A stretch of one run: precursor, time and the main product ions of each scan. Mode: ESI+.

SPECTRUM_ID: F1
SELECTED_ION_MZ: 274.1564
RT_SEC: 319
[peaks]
81.0668 ... 28
159.1188 ... 29
209.1170 ... 66
224.1273 ... 100
233.1286 ... 68
242.1229 ... 35
245.1508 ... 50
255.1566 ... 46
256.1753 ... 28
263.1489 ... 55

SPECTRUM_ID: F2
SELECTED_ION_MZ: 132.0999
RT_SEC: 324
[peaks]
86.0931 ... 100
87.0976 ... 7
113.9624 ... 5
132.1022 ... 57

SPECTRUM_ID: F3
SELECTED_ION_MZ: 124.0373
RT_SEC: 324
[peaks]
78.0312 ... 5
124.0383 ... 100

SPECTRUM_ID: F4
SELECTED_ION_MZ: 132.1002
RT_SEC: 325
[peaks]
86.0048 ... 5
86.0935 ... 71
87.0975 ... 7
90.9434 ... 5
113.9629 ... 7
120.0003 ... 5
132.0995 ... 100

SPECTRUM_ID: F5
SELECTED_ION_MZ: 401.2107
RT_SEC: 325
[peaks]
139.0188 ... 21
145.0595 ... 15
222.1849 ... 81
262.1816 ... 13
274.1797 ... 10
280.1746 ... 31
282.1678 ... 11
308.1667 ... 100
383.1965 ... 51
401.2121 ... 86

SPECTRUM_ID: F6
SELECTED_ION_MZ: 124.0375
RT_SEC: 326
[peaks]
78.0250 ... 5
80.0471 ... 6
117.9313 ... 4
124.0376 ... 100

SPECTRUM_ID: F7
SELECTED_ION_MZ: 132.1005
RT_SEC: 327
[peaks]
86.0946 ... 100
93.0172 ... 9
132.0991 ... 74

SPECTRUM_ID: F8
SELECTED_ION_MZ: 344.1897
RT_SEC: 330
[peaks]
155.1433 ... 19
171.1203 ... 9
222.1844 ... 26
223.1686 ... 34
239.1458 ... 57
240.1493 ... 9
280.1711 ... 9
326.1788 ... 31
327.1638 ... 14
344.1904 ... 100

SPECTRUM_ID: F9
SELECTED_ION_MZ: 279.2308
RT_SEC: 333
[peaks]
81.0669 ... 46
95.0809 ... 14
123.1136 ... 13
137.1284 ... 20
196.1367 ... 7
201.0980 ... 9
209.1534 ... 7
233.1853 ... 7
270.1315 ... 7
279.2321 ... 100

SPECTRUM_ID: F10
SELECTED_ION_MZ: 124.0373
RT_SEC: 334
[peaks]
123.0521 ... 15
124.0376 ... 100
124.0847 ... 23

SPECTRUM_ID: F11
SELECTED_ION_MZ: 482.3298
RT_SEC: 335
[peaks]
75.0221 ... 33
92.0505 ... 34
317.1790 ... 20
335.1896 ... 91
353.2000 ... 100
434.3286 ... 17
446.3022 ... 28
464.3201 ... 73
480.3406 ... 17
482.3306 ... 51

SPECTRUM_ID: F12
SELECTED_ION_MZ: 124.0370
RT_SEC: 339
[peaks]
123.0504 ... 12
123.0874 ... 8
123.9636 ... 4
124.0378 ... 100
124.0859 ... 11
124.1068 ... 8

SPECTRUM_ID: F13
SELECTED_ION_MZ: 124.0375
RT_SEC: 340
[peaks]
78.0313 ... 3
95.0866 ... 5
96.0416 ... 3
124.0378 ... 100

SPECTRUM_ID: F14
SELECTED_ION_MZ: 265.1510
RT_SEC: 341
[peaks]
170.0756 ... 11
206.1127 ... 10
215.1161 ... 13
224.1254 ... 81
225.1266 ... 8
233.1313 ... 68
242.1360 ... 100
251.1409 ... 21
254.1448 ... 61
263.1470 ... 13

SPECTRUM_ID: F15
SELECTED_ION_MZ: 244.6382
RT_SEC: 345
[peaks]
97.9660 ... 9
167.0887 ... 8
177.0878 ... 8
196.0949 ... 14
206.1094 ... 14
215.1194 ... 8
224.1237 ... 60
225.1244 ... 9
233.1290 ... 100
242.1338 ... 81

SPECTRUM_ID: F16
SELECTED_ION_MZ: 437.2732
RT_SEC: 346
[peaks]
161.1289 ... 19
267.2053 ... 24
355.2622 ... 100
356.2725 ... 30
407.1676 ... 19
409.1799 ... 41
410.1869 ... 19
418.3176 ... 22
435.2477 ... 37
435.2903 ... 26

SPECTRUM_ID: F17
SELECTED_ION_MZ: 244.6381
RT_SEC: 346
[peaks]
215.1214 ... 12
224.1257 ... 27
225.1308 ... 4
233.1309 ... 54
242.1363 ... 100
243.1343 ... 5

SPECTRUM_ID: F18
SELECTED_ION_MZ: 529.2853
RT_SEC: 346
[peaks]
173.1350 ... 5
197.0805 ... 10
355.2665 ... 9
395.2935 ... 31
413.3042 ... 100
414.3087 ... 34
415.3138 ... 5
431.3156 ... 11
526.3549 ... 8
527.3636 ... 8

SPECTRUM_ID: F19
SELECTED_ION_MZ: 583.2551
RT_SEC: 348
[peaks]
209.1047 ... 5
225.0991 ... 4
238.1154 ... 7
269.1280 ... 10
297.1229 ... 60
298.1241 ... 8
299.1542 ... 4
328.1414 ... 5
581.3688 ... 5
583.2571 ... 100

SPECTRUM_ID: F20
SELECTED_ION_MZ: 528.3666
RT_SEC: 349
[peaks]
211.1486 ... 4
335.1870 ... 4
353.2509 ... 3
395.3068 ... 4
413.3041 ... 20
414.3116 ... 9
510.3565 ... 5
511.3590 ... 4
525.3067 ... 5
528.3691 ... 100

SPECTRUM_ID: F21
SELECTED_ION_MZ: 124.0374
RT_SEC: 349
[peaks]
78.0340 ... 5
124.0363 ... 100

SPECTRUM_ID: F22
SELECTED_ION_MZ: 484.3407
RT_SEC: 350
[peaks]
175.1455 ... 6
335.1899 ... 36
336.1929 ... 19
353.1997 ... 29
354.2048 ... 23
372.2155 ... 6
446.3196 ... 6
482.3034 ... 7
482.3332 ... 5
484.3407 ... 100

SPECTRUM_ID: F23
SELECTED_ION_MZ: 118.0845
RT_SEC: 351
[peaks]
94.9397 ... 8
99.0072 ... 9
101.0565 ... 5
118.0848 ... 100

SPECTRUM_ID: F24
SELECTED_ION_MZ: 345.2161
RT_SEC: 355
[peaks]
147.0515 ... 10
163.0777 ... 10
189.0643 ... 10
219.0738 ... 11
256.2067 ... 11
284.1995 ... 14
285.1979 ... 26
286.1966 ... 10
293.2214 ... 11
345.2184 ... 100

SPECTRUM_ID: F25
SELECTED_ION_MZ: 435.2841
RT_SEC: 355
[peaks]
135.1139 ... 10
139.0497 ... 14
397.3130 ... 13
415.3200 ... 27
416.3139 ... 12
417.2906 ... 12
432.7896 ... 17
433.2566 ... 11
433.2798 ... 16
435.2856 ... 100

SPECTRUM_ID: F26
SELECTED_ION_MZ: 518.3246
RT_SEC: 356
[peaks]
172.1146 ... 4
239.1661 ... 3
413.2334 ... 7
414.2415 ... 4
431.2443 ... 12
432.2447 ... 4
449.2545 ... 14
467.2706 ... 9
495.2625 ... 8
518.3265 ... 100

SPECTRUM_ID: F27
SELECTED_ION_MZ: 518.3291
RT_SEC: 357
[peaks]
413.2391 ... 11
431.2445 ... 14
449.2610 ... 21
450.2563 ... 9
467.2677 ... 6
477.2556 ... 12
495.2615 ... 7
499.2574 ... 7
516.3834 ... 10
518.3267 ... 100

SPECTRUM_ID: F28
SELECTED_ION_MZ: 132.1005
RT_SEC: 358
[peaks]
86.0934 ... 100
88.0385 ... 9
108.9511 ... 10
112.0293 ... 10
121.0136 ... 4
132.0995 ... 66

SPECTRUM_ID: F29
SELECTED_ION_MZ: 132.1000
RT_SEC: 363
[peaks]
86.0933 ... 100
87.0973 ... 14
90.9442 ... 5
97.0145 ... 6
121.9611 ... 7
132.1003 ... 56

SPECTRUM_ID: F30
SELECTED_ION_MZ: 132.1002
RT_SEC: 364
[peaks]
86.0936 ... 100
87.0967 ... 5
113.9652 ... 7
132.0985 ... 60

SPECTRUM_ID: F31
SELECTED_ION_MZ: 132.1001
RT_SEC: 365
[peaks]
86.0942 ... 100
92.9005 ... 7
98.9754 ... 7
121.9634 ... 4
132.1009 ... 74

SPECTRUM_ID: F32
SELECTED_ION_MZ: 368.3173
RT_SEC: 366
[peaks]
115.0454 ... 11
121.0998 ... 17
128.1405 ... 18
154.1578 ... 11
180.1373 ... 10
226.1756 ... 23
227.1809 ... 12
241.2015 ... 15
334.2024 ... 9
368.3136 ... 100

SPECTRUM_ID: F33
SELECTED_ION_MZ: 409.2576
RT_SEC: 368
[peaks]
148.0003 ... 5
197.1324 ... 7
269.1405 ... 5
271.2253 ... 7
277.2107 ... 6
355.2624 ... 6
395.2955 ... 7
407.2437 ... 9
407.2860 ... 15
409.2563 ... 100

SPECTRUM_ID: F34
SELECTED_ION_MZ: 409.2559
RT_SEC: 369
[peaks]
134.1032 ... 5
147.1146 ... 5
167.1045 ... 4
271.2325 ... 8
351.2126 ... 5
393.2719 ... 5
407.1973 ... 4
407.2499 ... 6
407.2903 ... 5
409.2589 ... 100

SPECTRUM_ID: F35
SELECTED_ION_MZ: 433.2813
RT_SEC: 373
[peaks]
85.0267 ... 10
86.0938 ... 11
137.0435 ... 100
138.0449 ... 11
183.1141 ... 11
415.2671 ... 29
415.3180 ... 9
431.2793 ... 11
431.3100 ... 16
433.2781 ... 77

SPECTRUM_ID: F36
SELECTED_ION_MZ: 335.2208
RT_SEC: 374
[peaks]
81.0647 ... 10
99.0785 ... 10
277.1772 ... 13
295.2225 ... 9
299.2015 ... 11
316.2277 ... 14
316.2841 ... 12
317.2147 ... 27
333.2057 ... 19
335.2238 ... 100

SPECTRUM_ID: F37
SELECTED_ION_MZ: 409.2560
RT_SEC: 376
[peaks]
81.0686 ... 5
269.1312 ... 5
271.2270 ... 7
357.2820 ... 14
358.2817 ... 4
363.2313 ... 6
375.2868 ... 7
407.2357 ... 13
407.2871 ... 9
409.2553 ... 100

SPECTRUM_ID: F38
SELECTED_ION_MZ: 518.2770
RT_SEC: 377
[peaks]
395.2281 ... 19
396.2314 ... 11
413.2376 ... 39
414.2393 ... 12
431.2452 ... 38
449.2594 ... 39
467.2726 ... 44
468.2731 ... 17
495.2633 ... 100
496.2693 ... 12

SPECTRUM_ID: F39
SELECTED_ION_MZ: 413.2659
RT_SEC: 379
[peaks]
199.1501 ... 3
201.1583 ... 3
357.2782 ... 11
375.2850 ... 3
377.2904 ... 3
395.2921 ... 8
397.3196 ... 3
411.2279 ... 5
411.2701 ... 9
413.2674 ... 100

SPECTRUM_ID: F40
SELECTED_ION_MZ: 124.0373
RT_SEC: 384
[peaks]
84.0366 ... 4
84.9530 ... 3
100.0368 ... 4
111.9924 ... 5
124.0373 ... 100

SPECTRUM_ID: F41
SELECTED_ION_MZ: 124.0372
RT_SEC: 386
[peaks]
84.9622 ... 5
124.0366 ... 100

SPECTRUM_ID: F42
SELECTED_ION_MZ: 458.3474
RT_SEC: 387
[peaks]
83.0819 ... 52
85.0264 ... 67
149.0938 ... 59
205.0960 ... 42
297.1570 ... 74
383.2879 ... 43
385.2331 ... 43
415.2883 ... 43
456.3104 ... 100
456.3535 ... 45

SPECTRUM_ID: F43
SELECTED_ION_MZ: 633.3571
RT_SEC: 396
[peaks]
81.0666 ... 10
85.0241 ... 11
119.0829 ... 11
162.0214 ... 12
179.0477 ... 9
183.1123 ... 10
295.2203 ... 8
631.2609 ... 18
631.3801 ... 9
633.3569 ... 100

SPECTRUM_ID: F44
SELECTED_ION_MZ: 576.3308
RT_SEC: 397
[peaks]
252.2717 ... 13
259.0339 ... 12
264.2683 ... 73
265.2690 ... 15
294.0739 ... 12
528.3157 ... 15
558.3198 ... 100
559.3285 ... 29
573.3416 ... 12
576.3371 ... 26

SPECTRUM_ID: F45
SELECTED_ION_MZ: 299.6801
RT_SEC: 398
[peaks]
99.0806 ... 20
161.1293 ... 25
215.1135 ... 33
224.1294 ... 64
247.1435 ... 38
256.1545 ... 100
265.1558 ... 64
268.1590 ... 20
276.8669 ... 23
287.1730 ... 20

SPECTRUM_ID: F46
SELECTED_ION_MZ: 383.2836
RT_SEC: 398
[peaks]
131.0814 ... 63
175.1457 ... 63
225.1647 ... 77
241.1953 ... 67
293.2114 ... 58
294.2196 ... 60
307.2726 ... 68
347.2616 ... 100
367.2703 ... 63
381.2527 ... 91

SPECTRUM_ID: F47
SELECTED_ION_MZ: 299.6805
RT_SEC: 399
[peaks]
159.1159 ... 19
206.1084 ... 25
247.1473 ... 58
248.1470 ... 17
254.2865 ... 23
256.1490 ... 55
265.1534 ... 100
282.2790 ... 52
283.2829 ... 33
286.1796 ... 28

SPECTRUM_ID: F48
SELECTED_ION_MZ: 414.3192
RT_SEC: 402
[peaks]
85.0246 ... 13
97.0967 ... 7
119.0828 ... 9
130.0527 ... 9
357.2790 ... 13
358.2866 ... 8
395.3040 ... 9
397.3038 ... 7
412.3316 ... 14
414.3227 ... 100

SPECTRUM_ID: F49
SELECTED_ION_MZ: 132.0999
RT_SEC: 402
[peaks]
86.0937 ... 100
113.9634 ... 4
114.0905 ... 9
132.0995 ... 91

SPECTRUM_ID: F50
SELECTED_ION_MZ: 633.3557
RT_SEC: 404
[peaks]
85.0261 ... 3
130.0837 ... 8
274.1090 ... 4
276.0049 ... 3
282.2743 ... 4
300.2884 ... 4
318.2996 ... 67
319.3034 ... 8
411.2532 ... 3
633.3557 ... 100

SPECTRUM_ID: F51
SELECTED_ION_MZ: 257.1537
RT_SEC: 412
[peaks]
164.0774 ... 19
171.0823 ... 21
184.0928 ... 24
198.1109 ... 16
216.1291 ... 18
225.1318 ... 68
234.1368 ... 100
237.1427 ... 29
243.1436 ... 18
246.1452 ... 52

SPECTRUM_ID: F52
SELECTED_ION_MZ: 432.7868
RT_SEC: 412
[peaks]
357.2789 ... 100
358.2836 ... 21
395.2273 ... 26
403.2725 ... 30
412.2748 ... 84
412.7696 ... 30
413.2373 ... 45
421.2810 ... 43
421.7829 ... 47
431.2495 ... 65

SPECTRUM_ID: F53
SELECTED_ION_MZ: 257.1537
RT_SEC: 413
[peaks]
170.0777 ... 14
184.0938 ... 30
191.1024 ... 15
216.1208 ... 18
225.1328 ... 100
234.1356 ... 75
237.1446 ... 36
243.1404 ... 19
246.1469 ... 42
255.1534 ... 16

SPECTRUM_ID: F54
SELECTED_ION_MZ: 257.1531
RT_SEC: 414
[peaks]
190.0942 ... 31
209.0916 ... 18
217.0701 ... 23
225.1349 ... 100
234.1371 ... 69
236.2303 ... 16
237.1398 ... 27
243.1427 ... 16
246.1499 ... 82
253.1118 ... 17

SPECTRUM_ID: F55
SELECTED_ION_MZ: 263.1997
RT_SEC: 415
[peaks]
93.0661 ... 12
119.0858 ... 23
133.1054 ... 26
161.1035 ... 12
175.1112 ... 25
184.0740 ... 14
217.0737 ... 11
234.1194 ... 12
254.1320 ... 12
263.2016 ... 100

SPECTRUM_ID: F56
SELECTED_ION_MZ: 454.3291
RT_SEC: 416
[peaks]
86.0936 ... 4
104.1046 ... 34
124.9973 ... 10
184.0717 ... 16
285.2421 ... 5
286.2446 ... 2
311.2595 ... 14
435.3065 ... 3
452.2785 ... 7
454.3298 ... 100

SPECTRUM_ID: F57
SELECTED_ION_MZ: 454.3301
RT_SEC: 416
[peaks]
104.1048 ... 46
105.1069 ... 4
124.9985 ... 9
184.0727 ... 27
285.2415 ... 4
311.2582 ... 12
312.2581 ... 3
434.2756 ... 4
452.2780 ... 12
454.3298 ... 100

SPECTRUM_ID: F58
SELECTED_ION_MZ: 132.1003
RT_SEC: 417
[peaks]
86.0934 ... 100
87.0977 ... 11
113.9624 ... 4
116.0662 ... 8
121.9573 ... 6
126.9980 ... 5
132.0996 ... 93

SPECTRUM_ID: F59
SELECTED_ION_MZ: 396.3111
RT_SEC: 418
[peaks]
85.0266 ... 17
107.0822 ... 6
121.0978 ... 5
133.0580 ... 16
135.1128 ... 4
217.1909 ... 4
338.2420 ... 3
394.2577 ... 5
394.2850 ... 9
396.3133 ... 100

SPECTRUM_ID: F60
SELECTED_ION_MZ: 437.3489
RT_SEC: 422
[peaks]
116.0669 ... 3
130.0957 ... 2
158.0912 ... 8
175.1160 ... 6
299.2571 ... 13
300.2623 ... 3
378.2997 ... 4
420.3233 ... 4
422.2633 ... 2
437.3493 ... 100

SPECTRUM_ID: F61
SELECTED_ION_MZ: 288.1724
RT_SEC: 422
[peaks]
102.0904 ... 9
111.1200 ... 9
209.1558 ... 13
238.1450 ... 13
256.2624 ... 34
256.8451 ... 8
267.1555 ... 16
268.1473 ... 12
268.2640 ... 32
286.2728 ... 100

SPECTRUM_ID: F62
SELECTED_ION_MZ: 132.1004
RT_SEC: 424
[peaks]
86.0650 ... 7
86.0939 ... 100
87.0927 ... 9
90.8987 ... 5
109.9353 ... 7
113.9587 ... 6
132.0990 ... 73

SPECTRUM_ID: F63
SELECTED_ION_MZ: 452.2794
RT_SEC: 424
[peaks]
104.1041 ... 37
109.0969 ... 18
155.0126 ... 22
184.0729 ... 30
311.2574 ... 85
398.2709 ... 19
411.2520 ... 18
436.2822 ... 38
450.2843 ... 36
452.2743 ... 100

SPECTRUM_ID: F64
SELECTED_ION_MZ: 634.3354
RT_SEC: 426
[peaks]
121.0977 ... 11
158.0793 ... 16
176.0900 ... 14
261.2224 ... 12
361.2733 ... 100
362.2735 ... 13
631.3641 ... 13
632.3790 ... 12
632.4910 ... 13
634.3344 ... 57

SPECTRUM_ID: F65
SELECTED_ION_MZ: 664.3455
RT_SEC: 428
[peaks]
170.0799 ... 12
188.0912 ... 29
206.1008 ... 14
220.0343 ... 15
361.2744 ... 56
580.3049 ... 20
581.3071 ... 11
628.3246 ... 19
646.3294 ... 28
664.3475 ... 100

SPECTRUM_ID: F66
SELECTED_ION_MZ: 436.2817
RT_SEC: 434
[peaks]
123.1143 ... 4
149.1336 ... 4
264.2670 ... 45
282.2799 ... 11
363.2473 ... 4
383.3018 ... 9
384.2974 ... 6
401.3052 ... 8
401.3426 ... 7
436.2832 ... 100

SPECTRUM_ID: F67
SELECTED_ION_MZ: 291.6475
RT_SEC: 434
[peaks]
86.0926 ... 18
104.1054 ... 37
124.9986 ... 45
162.9463 ... 20
181.0251 ... 53
184.0711 ... 100
198.9695 ... 20
216.9765 ... 39
240.0984 ... 75
241.0985 ... 20

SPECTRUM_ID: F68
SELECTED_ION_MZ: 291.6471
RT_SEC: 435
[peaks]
79.0495 ... 21
86.0945 ... 22
104.1080 ... 17
125.0004 ... 62
181.0270 ... 20
184.0719 ... 80
211.7932 ... 16
229.0733 ... 23
240.0991 ... 100
241.0991 ... 24

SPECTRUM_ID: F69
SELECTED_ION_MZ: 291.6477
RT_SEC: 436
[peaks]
86.0941 ... 46
104.1023 ... 43
154.9402 ... 51
184.0700 ... 100
198.9693 ... 44
202.9682 ... 35
210.9664 ... 51
228.9802 ... 34
234.1339 ... 33
240.0962 ... 78

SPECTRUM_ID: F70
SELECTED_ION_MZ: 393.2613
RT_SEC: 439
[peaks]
84.0867 ... 6
263.2353 ... 6
309.2785 ... 8
352.3114 ... 5
357.2871 ... 5
360.1575 ... 4
371.7860 ... 4
391.1283 ... 6
391.2434 ... 94
393.2658 ... 100

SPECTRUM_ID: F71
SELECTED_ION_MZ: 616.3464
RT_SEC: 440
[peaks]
140.0692 ... 8
152.0686 ... 14
188.0912 ... 23
313.2737 ... 62
514.2953 ... 10
532.3054 ... 25
533.3068 ... 8
580.3259 ... 16
598.3315 ... 18
616.3470 ... 100

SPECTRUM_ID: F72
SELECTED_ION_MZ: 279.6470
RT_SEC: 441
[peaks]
104.1050 ... 30
112.9892 ... 32
131.0058 ... 23
131.0832 ... 27
136.9295 ... 69
154.9386 ... 27
180.9542 ... 26
184.0735 ... 100
224.1003 ... 28
228.9812 ... 23

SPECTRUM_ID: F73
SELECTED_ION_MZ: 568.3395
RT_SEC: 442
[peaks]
86.0935 ... 4
104.1050 ... 29
124.9977 ... 6
184.0726 ... 81
185.0761 ... 4
507.2473 ... 14
508.2533 ... 4
550.3276 ... 4
566.3221 ... 21
568.3405 ... 100

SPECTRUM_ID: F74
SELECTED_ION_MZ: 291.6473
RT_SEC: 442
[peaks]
104.1049 ... 24
112.9881 ... 51
118.9176 ... 23
124.9991 ... 32
136.9296 ... 27
184.0721 ... 100
210.9668 ... 26
228.9803 ... 29
240.0984 ... 93
283.1389 ... 26

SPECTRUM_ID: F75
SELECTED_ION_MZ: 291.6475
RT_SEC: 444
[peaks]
104.1049 ... 49
105.0689 ... 53
154.9404 ... 40
162.9446 ... 100
172.9545 ... 32
180.9534 ... 31
184.0722 ... 81
228.9789 ... 35
240.0953 ... 75
275.2017 ... 59

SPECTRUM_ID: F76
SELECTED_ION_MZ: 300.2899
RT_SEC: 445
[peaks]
95.0834 ... 7
207.1755 ... 3
240.2704 ... 3
254.2815 ... 5
270.2797 ... 21
271.2857 ... 6
282.2792 ... 23
283.2844 ... 5
284.2963 ... 11
300.2909 ... 100

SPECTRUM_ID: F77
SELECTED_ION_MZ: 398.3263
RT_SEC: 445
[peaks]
85.0257 ... 23
86.0289 ... 1
123.1082 ... 1
135.1156 ... 1
144.1022 ... 2
147.1176 ... 1
219.2089 ... 1
237.2229 ... 1
339.2527 ... 3
398.3271 ... 100

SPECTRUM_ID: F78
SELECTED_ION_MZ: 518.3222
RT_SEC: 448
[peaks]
86.0935 ... 9
104.1050 ... 7
146.9802 ... 30
184.0731 ... 39
313.2740 ... 27
314.2767 ... 5
459.2501 ... 28
460.2444 ... 5
515.3140 ... 9
518.3222 ... 100

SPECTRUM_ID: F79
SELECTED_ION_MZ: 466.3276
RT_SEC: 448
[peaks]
86.0935 ... 7
104.1045 ... 23
124.9992 ... 17
173.0175 ... 6
184.0720 ... 26
240.0974 ... 14
446.3058 ... 5
463.3003 ... 9
464.3098 ... 36
466.3299 ... 100

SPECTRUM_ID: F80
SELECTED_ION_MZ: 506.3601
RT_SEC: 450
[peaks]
104.1046 ... 35
105.1109 ... 3
109.1002 ... 4
124.9974 ... 9
184.0723 ... 30
185.0755 ... 4
363.2891 ... 50
364.2931 ... 12
504.3094 ... 9
506.3611 ... 100

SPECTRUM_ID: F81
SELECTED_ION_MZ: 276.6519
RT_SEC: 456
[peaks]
81.0688 ... 84
95.0820 ... 73
123.1164 ... 100
148.0422 ... 53
184.0730 ... 82
190.9587 ... 53
198.9670 ... 63
237.9861 ... 82
258.0424 ... 69
267.8577 ... 85

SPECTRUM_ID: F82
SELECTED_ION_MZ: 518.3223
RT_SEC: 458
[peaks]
86.0933 ... 5
104.1047 ... 38
146.9798 ... 10
184.0723 ... 18
313.2742 ... 12
459.2476 ... 73
460.2521 ... 18
515.3156 ... 13
515.8187 ... 9
518.3223 ... 100

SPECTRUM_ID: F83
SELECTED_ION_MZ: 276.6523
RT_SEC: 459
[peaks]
81.0660 ... 61
83.0839 ... 54
95.0820 ... 81
109.1012 ... 92
173.1111 ... 49
180.9582 ... 93
184.0735 ... 100
203.1006 ... 44
261.2185 ... 55
267.8735 ... 45

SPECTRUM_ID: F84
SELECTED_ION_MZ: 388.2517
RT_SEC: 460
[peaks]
95.0815 ... 6
105.0683 ... 4
126.0197 ... 100
133.0990 ... 6
245.2286 ... 6
263.2373 ... 23
353.2660 ... 4
386.3196 ... 9
388.2527 ... 51

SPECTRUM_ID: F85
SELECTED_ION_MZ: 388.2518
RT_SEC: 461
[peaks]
95.0821 ... 8
109.0982 ... 5
119.0845 ... 5
123.1138 ... 6
126.0201 ... 100
127.0226 ... 7
245.2264 ... 7
263.2339 ... 15
386.3219 ... 9
388.2525 ... 66

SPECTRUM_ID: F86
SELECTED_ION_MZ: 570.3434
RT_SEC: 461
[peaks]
122.0581 ... 46
158.0791 ... 62
176.0907 ... 40
184.0725 ... 72
220.0367 ... 22
276.0624 ... 21
516.3086 ... 96
517.3128 ... 38
568.3365 ... 40
570.3463 ... 100

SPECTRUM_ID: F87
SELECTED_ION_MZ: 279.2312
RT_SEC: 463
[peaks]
81.0670 ... 37
95.0827 ... 52
99.0807 ... 27
124.9974 ... 35
136.9307 ... 39
184.0730 ... 35
198.9688 ... 23
209.1517 ... 21
240.0973 ... 67
279.2288 ... 100

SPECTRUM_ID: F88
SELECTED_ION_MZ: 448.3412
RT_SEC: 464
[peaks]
81.0665 ... 1
85.0253 ... 11
95.0832 ... 6
107.0821 ... 2
109.0988 ... 1
119.0832 ... 1
121.1015 ... 2
144.0992 ... 2
446.3329 ... 2
448.3430 ... 100

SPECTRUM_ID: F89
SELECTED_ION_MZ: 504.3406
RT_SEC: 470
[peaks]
86.0938 ... 8
104.1047 ... 20
443.2540 ... 8
445.2704 ... 63
446.2749 ... 14
459.2483 ... 7
460.2533 ... 3
502.2920 ... 13
502.3251 ... 23
504.3436 ... 100

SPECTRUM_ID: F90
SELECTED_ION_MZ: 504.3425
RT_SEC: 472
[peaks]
86.0934 ... 9
104.1042 ... 22
443.2557 ... 15
444.2633 ... 4
445.2679 ... 43
446.2744 ... 9
459.2464 ... 2
501.3387 ... 3
502.3258 ... 37
504.3431 ... 100

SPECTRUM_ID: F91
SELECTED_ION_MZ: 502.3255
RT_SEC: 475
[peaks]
86.0933 ... 12
104.1045 ... 27
313.2757 ... 43
365.3040 ... 26
443.2538 ... 66
444.2567 ... 10
445.2652 ... 35
446.2729 ... 8
499.3011 ... 11
502.3283 ... 100

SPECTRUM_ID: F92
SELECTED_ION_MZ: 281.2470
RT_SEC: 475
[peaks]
83.0834 ... 100
104.1052 ... 60
118.9164 ... 68
136.9307 ... 69
154.9396 ... 67
184.0721 ... 41
260.1485 ... 39
263.2341 ... 69
271.1259 ... 60
281.2439 ... 54

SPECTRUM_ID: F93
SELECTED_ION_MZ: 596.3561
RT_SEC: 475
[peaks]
122.0585 ... 49
140.0692 ... 39
158.0794 ... 45
176.0903 ... 45
220.0362 ... 37
276.0623 ... 26
301.1552 ... 20
542.3257 ... 90
543.3287 ... 26
596.3552 ... 100

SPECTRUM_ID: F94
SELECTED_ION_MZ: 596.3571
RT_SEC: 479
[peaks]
122.0583 ... 40
140.0698 ... 25
158.0792 ... 41
176.0914 ... 27
220.0352 ... 27
535.2784 ... 55
542.3174 ... 85
543.3231 ... 30
594.3527 ... 55
596.3593 ... 100

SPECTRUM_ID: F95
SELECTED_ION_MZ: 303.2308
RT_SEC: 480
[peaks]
81.0665 ... 27
91.0506 ... 17
131.0804 ... 17
161.1381 ... 19
169.1001 ... 25
193.1243 ... 19
219.1382 ... 15
262.1187 ... 16
271.1330 ... 23
303.2302 ... 100

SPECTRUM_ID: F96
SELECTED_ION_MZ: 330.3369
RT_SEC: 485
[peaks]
109.0979 ... 16
119.0805 ... 16
212.2411 ... 9
239.2377 ... 12
294.3110 ... 10
310.3099 ... 54
311.3149 ... 18
312.3290 ... 51
328.3192 ... 23
330.3371 ... 100

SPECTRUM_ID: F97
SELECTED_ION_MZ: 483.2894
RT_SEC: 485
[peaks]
104.1050 ... 59
184.0734 ... 43
292.3003 ... 21
313.2704 ... 39
443.2532 ... 100
444.2552 ... 20
459.2189 ... 39
480.3414 ... 88
481.3435 ... 45
483.2864 ... 53

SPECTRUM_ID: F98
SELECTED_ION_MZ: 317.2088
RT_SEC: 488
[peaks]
97.0991 ... 3
121.0987 ... 3
138.0737 ... 3
143.0809 ... 4
180.9582 ... 3
245.1216 ... 3
255.2144 ... 4
265.2101 ... 3
312.0010 ... 3
317.2079 ... 100

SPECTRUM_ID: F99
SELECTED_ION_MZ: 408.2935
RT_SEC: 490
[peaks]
81.0668 ... 32
95.0823 ... 16
109.0998 ... 17
121.0982 ... 25
123.1140 ... 14
136.0415 ... 100
137.1326 ... 16
149.1293 ... 13
203.1790 ... 12
408.2950 ... 62

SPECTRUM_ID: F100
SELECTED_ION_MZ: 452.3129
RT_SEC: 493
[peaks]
120.0115 ... 5
155.0099 ... 5
162.0206 ... 24
180.0301 ... 16
280.2991 ... 52
281.3041 ... 13
298.3093 ... 14
378.2769 ... 6
434.3058 ... 6
452.3144 ... 100

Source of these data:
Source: Mus musculus
Acquired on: maXis
Sample: material: feces; time: 11 months; treatment: high-fat diet; extract: ethanol-water (9:1); antibiotics: none; strain: C57Bl/6; health: NASH, HCC, no IgA; genotype: Iga knockout; method: reverse phase C18, ESI positive, maXis Impact HD
Dataset: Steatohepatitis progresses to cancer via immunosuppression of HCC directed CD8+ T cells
